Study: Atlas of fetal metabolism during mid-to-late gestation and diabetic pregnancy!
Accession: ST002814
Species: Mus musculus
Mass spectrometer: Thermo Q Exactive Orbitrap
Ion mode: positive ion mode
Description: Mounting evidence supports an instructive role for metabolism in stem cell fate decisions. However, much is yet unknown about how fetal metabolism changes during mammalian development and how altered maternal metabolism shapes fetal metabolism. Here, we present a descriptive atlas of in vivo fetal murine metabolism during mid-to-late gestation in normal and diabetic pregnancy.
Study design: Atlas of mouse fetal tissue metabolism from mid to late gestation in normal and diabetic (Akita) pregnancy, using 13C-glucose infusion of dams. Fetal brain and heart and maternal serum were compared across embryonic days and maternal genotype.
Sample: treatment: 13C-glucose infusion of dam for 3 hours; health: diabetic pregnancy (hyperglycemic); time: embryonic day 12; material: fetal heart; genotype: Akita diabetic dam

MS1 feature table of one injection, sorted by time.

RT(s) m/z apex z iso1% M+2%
241 270.1536 4.3e4 - - -
241 166.0954 3.9e4 - - -
241 324.1276 3.9e4 - - -
241 149.0804 3.6e4 - - -
241 421.1362 2.5e4 - - -
241 198.1330 2.4e4 - - -
241 652.3735 2.3e4 - - -
241 143.1176 2.0e4 - - -
241 336.1914 2.0e4 - - -
241 781.2527 1.8e4 - - -
241 259.0779 1.6e4 - - -
241 156.0650 1.6e4 - - -
241 186.1847 1.2e4 - - -
244 164.0371 2.2e5 - - -
244 573.1718 7.4e4 1 29 -
244 478.1449 6.9e4 1 22 -
244 302.1586 3.7e4 - - -
244 251.1275 3.4e4 - - -
244 205.0468 3.0e4 - - -
244 150.0757 2.3e4 - - -
244 137.0971 2.0e4 - - -
244 383.2038 1.9e4 - - -
244 266.1382 1.7e4 - - -
248 252.1239 1.3e5 1 22 -
248 101.0599 9.3e4 - - -
248 446.2172 6.5e4 - - -
248 258.0802 6.1e4 - - -
248 384.2017 6.0e4 - - -
248 329.0829 5.5e4 - - -
248 227.1382 4.1e4 - - -
248 328.1759 4.0e4 - - -
248 330.0583 3.8e4 - - -
248 333.1311 3.4e4 - - -
248 255.1338 3.2e4 - - -
248 83.0495 2.6e4 - - -
248 71.0497 2.2e4 - - -
248 487.2200 1.1e4 - - -
251 298.1655 2.4e5 1 13 -
251 281.1392 2.3e5 1 11 -
251 159.0623 2.0e5 - - -
251 303.1205 1.2e5 - - -
251 297.1694 5.9e4 - - -
251 139.0974 5.4e4 - - -
251 280.1432 5.1e4 - - -
251 400.1595 3.7e4 - - -
251 237.1130 2.4e4 - - -
251 263.1091 2.3e4 - - -
251 117.1022 2.1e4 - - -
251 201.1228 1.8e4 - - -
251 112.0757 1.6e4 - - -
254 302.1237 1.6e5 - - -
254 254.1395 7.4e4 - - -
254 384.0663 5.7e4 - - -
254 595.1531 2.6e4 - - -
254 361.1379 2.3e4 - - -
254 200.0538 1.8e4 - - -
254 439.1588 1.7e4 - - -
257 299.1621 1.1e5 - - -
257 224.1134 7.6e4 - - -
257 368.2071 6.2e4 - - -
257 224.1484 4.1e4 - - -
257 254.1588 3.5e4 - - -
257 326.2058 3.0e4 - - -
260 175.0011 1.7e5 - - -
260 88.0665 1.1e5 - - -
260 129.1021 7.1e4 - - -
260 138.0425 6.6e4 - - -
260 212.0612 6.6e4 - - -
260 176.0653 4.7e4 - - -
260 132.0936 4.2e4 - - -
260 88.0986 4.2e4 - - -
260 370.1140 4.0e4 - - -
260 137.0281 3.5e4 - - -
260 132.0798 3.5e4 - - -
260 89.0730 3.4e4 - - -
260 88.0700 3.1e4 - - -
260 137.0382 2.9e4 - - -
260 312.1098 2.7e4 - - -
260 356.1530 2.2e4 - - -
260 186.1229 1.2e4 - - -
260 601.3311 1.2e4 - - -
264 298.1847 1.7e5 - - -
264 412.2331 1.4e5 1 16 -
264 132.0953 1.3e5 - - -
264 268.1743 1.3e5 - - -
264 132.1071 1.3e5 - - -
264 295.0651 1.1e5 - - -
264 88.0846 6.6e4 - - -
264 132.1217 6.2e4 - - -
264 132.1091 5.2e4 - - -
264 344.1917 4.5e4 - - -
264 411.2367 4.0e4 - - -
264 136.0753 3.9e4 - - -
264 231.1072 3.1e4 - - -
264 177.0854 2.8e4 - - -
264 212.1110 2.6e4 - - -
267 130.0496 2.0e5 - - -
267 174.0755 2.0e5 1 12 -
267 132.1176 1.7e5 - - -
267 192.0649 1.6e5 - - -
267 404.2051 1.0e5 - - -
267 200.2368 9.9e4 - - -
267 420.1784 8.7e4 - - -
267 345.1291 7.1e4 - - -
267 186.2210 6.3e4 - - -
267 307.1500 5.3e4 - - -
267 198.0867 5.2e4 - - -
267 87.1001 5.2e4 - - -
267 413.3718 4.1e4 - - -
267 204.0961 3.7e4 - - -
267 350.1430 3.7e4 - - -
267 137.0403 3.5e4 - - -
267 387.1785 3.1e4 - - -
267 217.0675 3.0e4 - - -
267 409.0666 2.7e4 - - -
267 256.0957 2.6e4 - - -
267 269.1361 2.6e4 - - -
267 307.0923 2.3e4 - - -
267 110.0348 2.1e4 - - -
267 257.0526 2.0e4 - - -
267 135.0663 1.5e4 - - -
270 240.1082 2.4e5 1 11 -
270 231.0732 2.1e5 1 15 -
270 197.1126 2.1e5 - - -
270 132.0847 1.8e5 - - -
270 204.1426 1.4e5 - - -
270 204.0986 1.2e5 - - -
270 241.0786 1.2e5 1 23 -
270 222.1067 7.9e4 - - -
270 132.0890 5.2e4 - - -
270 173.1279 4.8e4 - - -
270 216.0856 3.9e4 - - -
270 120.1017 3.8e4 - - -
270 204.3543 3.3e4 - - -
270 175.9984 1.8e4 - - -
270 468.2419 1.7e4 - - -
270 169.1331 1.5e4 - - -
274 205.1203 1.7e5 - - -
274 204.0828 1.5e5 - - -
274 132.0612 1.4e5 - - -
274 200.1753 1.3e5 - - -
274 132.1063 1.1e5 - - -
274 132.0914 8.0e4 - - -
274 76.0761 7.9e4 - - -
274 126.0773 6.8e4 - - -
274 132.1112 6.7e4 - - -
274 204.1464 6.1e4 - - -
274 204.1662 5.5e4 - - -
274 190.0818 4.7e4 - - -
274 514.3103 4.4e4 - - -
274 102.0905 4.0e4 - - -
274 244.0886 2.6e4 - - -
274 444.2682 2.1e4 - - -
274 332.1840 1.7e4 - - -
277 132.0965 1.7e5 - - -
277 370.2321 1.5e5 1 26 -
277 132.0975 1.4e5 - - -
277 133.0988 1.0e5 - - -
277 342.3099 7.5e4 - - -
277 132.0809 7.0e4 - - -
277 118.0662 5.6e4 - - -
277 350.1905 5.5e4 - - -
277 102.0663 5.4e4 - - -
277 107.9668 4.8e4 - - -
277 146.1647 4.7e4 - - -
277 100.1114 3.5e4 - - -
277 122.0689 2.6e4 - - -
277 340.2943 2.4e4 - - -
277 231.1424 2.3e4 - - -
277 253.0551 2.2e4 - - -
277 326.2789 2.0e4 - - -
277 157.1219 2.0e4 - - -
277 111.0440 1.9e4 - - -
277 152.0702 1.8e4 - - -
277 110.0714 1.5e4 - - -
280 204.2009 1.9e5 - - -
280 85.0280 1.4e5 - - -
280 676.2067 1.3e5 - - -
280 187.1072 1.3e5 1 12 -
280 204.1066 9.2e4 - - -
280 204.0419 6.2e4 - - -
280 618.3885 3.5e4 - - -
280 262.1275 3.4e4 - - -
280 106.0863 3.2e4 - - -
280 286.1579 3.2e4 - - -
280 247.0471 3.0e4 - - -
280 233.1125 3.0e4 - - -
280 404.0301 2.1e4 - - -
280 187.1153 2.0e4 - - -
280 214.1256 1.6e4 - - -
283 204.1100 1.9e5 1 20 -
283 132.1186 1.6e5 1 7 -
283 146.0807 1.0e5 - - -
283 259.1026 9.0e4 - - -
283 145.0490 8.4e4 - - -
283 747.2679 6.8e4 - - -
283 141.0654 4.1e4 - - -
283 320.1803 4.1e4 - - -
283 530.1400 2.4e4 - - -
283 322.1595 2.3e4 - - -
